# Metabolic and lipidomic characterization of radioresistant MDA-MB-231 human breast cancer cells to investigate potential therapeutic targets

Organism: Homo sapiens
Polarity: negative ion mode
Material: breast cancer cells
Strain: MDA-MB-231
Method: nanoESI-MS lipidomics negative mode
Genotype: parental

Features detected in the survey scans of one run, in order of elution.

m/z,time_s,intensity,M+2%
508.4,1,2.8e3,-
569.3,1,3.3e3,-
557.4,1,4.3e3,-
791.6,1,2.4e3,-
607.8,2,5.0e3,-
577.6,2,3.3e3,-
1041.5,2,2.4e3,-
1060.6,2,2.4e3,-
600.9,2,2.3e3,-
632.6,2,3.4e3,-
511.7,2,2.4e3,-
790.4,2,4.8e3,-
1038.0,2,2.9e3,-
808.3,2,4.4e3,-
512.3,2,3.4e3,-
622.1,2,2.5e3,-
835.7,2,5.3e3,-
888.6,2,5.1e3,-
580.2,2,4.0e3,-
722.6,2,2.9e3,-
913.7,2,2.3e3,-
568.1,2,5.5e3,-
534.3,2,4.3e3,-
548.4,2,2.3e3,-
510.6,3,5.1e3,-
759.3,3,5.0e3,-
553.1,3,2.3e3,-
605.1,3,2.3e3,-
609.9,3,5.7e3,-
1061.8,3,2.4e3,-
540.1,3,4.3e3,-
1067.5,3,3.7e3,-
616.7,3,3.4e3,-
1040.5,3,3.3e3,-
648.2,3,2.5e3,-
621.3,3,2.4e3,-
785.1,3,6.4e3,-
1039.5,3,3.0e3,-
534.2,3,5.9e3,-
789.3,3,5.8e3,-
